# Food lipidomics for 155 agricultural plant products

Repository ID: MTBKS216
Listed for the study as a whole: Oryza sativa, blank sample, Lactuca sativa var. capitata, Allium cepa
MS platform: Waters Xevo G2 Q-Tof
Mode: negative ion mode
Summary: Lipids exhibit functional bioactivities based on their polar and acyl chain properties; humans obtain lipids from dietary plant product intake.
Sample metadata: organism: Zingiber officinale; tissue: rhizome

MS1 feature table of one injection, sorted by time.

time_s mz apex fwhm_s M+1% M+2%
145 779.462 1.7e3 5 52 -
146 648.366 1.2e3 4 - -
147 400.284 2.2e3 5 - -
147 341.207 1.1e3 4 - -
147 375.254 1.0e3 5 - -
148 414.299 8.7e2 4 - -
150 317.210 4.8e4 5 24 4
150 657.398 1.8e4 5 41 9
150 647.369 7.9e3 5 44 -
150 293.173 7.7e3 6 16 -
150 339.180 3.5e3 5 - -
150 675.398 3.2e3 6 - -
150 702.425 9.1e2 16 - -
151 303.231 1.2e4 5 17 -
151 612.395 2.3e3 6 - -
153 706.466 1.2e3 6 - -
154 529.342 1.2e3 8 - -
154 469.287 3.0e3 2 - -
155 470.291 1.6e3 1 - -
155 412.283 3.9e3 6 37 -
157 367.225 2.0e3 4 - -
157 368.227 9.2e2 3 - -
157 195.809 8.7e2 4 - -
159 427.281 1.1e3 7 - -
159 293.176 1.1e3 9 - -
160 428.317 7.8e3 3 31 6
160 301.217 2.5e3 6 - -
161 414.300 1.6e3 4 - -
161 279.231 4.8e3 3 22 -
161 658.399 1.8e3 5 40 21
163 631.375 1.4e3 5 - -
163 617.424 1.3e3 5 - -
163 534.082 1.1e3 4 22 67
163 373.237 2.4e4 4 26 3
163 149.060 2.1e3 3 - -
163 777.457 9.6e2 4 - -
163 617.417 9.2e2 4 - -
164 491.316 1.9e3 5 28 -
164 317.213 2.2e3 4 - -
165 197.807 9.8e2 18 - -
165 631.382 9.1e2 5 - -
165 481.332 1.2e3 2 - -
166 588.367 1.4e3 4 - -
166 589.371 9.1e2 3 - -
168 343.227 5.9e3 3 - -
168 430.276 1.2e3 2 46 -
168 301.213 1.3e3 3 - -
169 399.251 1.9e3 4 - -
169 503.397 1.3e3 2 30 -
169 442.332 7.4e3 5 - -
169 399.256 1.5e3 4 - -
170 590.380 3.8e3 5 39 19
170 590.386 4.5e3 4 33 16
171 703.435 2.1e3 6 - -
171 713.468 1.2e3 7 - -
172 730.455 2.6e3 5 42 22
173 317.212 1.2e4 5 24 -
173 382.276 5.0e3 3 37 -
173 685.433 4.3e3 4 32 -
173 158.975 2.3e3 17 - -
173 675.408 1.8e3 5 54 49
173 705.441 1.4e3 5 - -
173 321.205 1.3e3 3 - -
173 255.231 4.6e3 4 - -
173 702.426 2.0e3 4 - -
174 428.315 3.6e3 4 26 -
174 178.841 1.9e3 20 - -
174 319.226 1.4e3 8 - -
176 425.270 2.0e4 4 30 6
179 281.245 2.1e3 3 - -
180 456.347 2.1e3 4 28 -
180 281.250 1.1e3 3 - -
180 395.258 3.7e3 3 - -
181 730.448 1.3e3 4 - -
182 195.812 8.9e2 9 - -
183 197.807 8.8e2 13 - -
183 442.334 2.4e3 4 - -
184 443.339 1.2e3 3 - -
184 396.291 3.1e3 3 31 -
184 552.409 9.6e2 3 - -
184 317.215 2.2e3 2 - -
185 339.183 1.0e3 3 - -
185 301.216 6.3e3 3 20 -
185 631.376 2.7e3 3 - -
185 658.397 1.7e3 3 38 10
185 641.405 4.4e3 3 39 14
185 293.176 2.9e3 3 - -
185 633.381 1.0e3 3 31 -
186 632.378 1.0e3 3 - -
187 676.456 1.5e3 4 - -
187 677.462 1.1e3 2 - -
189 401.270 5.8e3 3 28 -
189 703.440 1.1e3 3 - -
191 618.422 9.7e2 2 - -
191 619.419 2.7e3 3 57 -
192 427.285 1.8e3 3 31 -
193 714.460 2.6e3 2 44 -
193 713.462 5.6e3 3 39 21
193 703.433 2.7e3 4 65 41
193 730.453 2.6e3 3 45 -
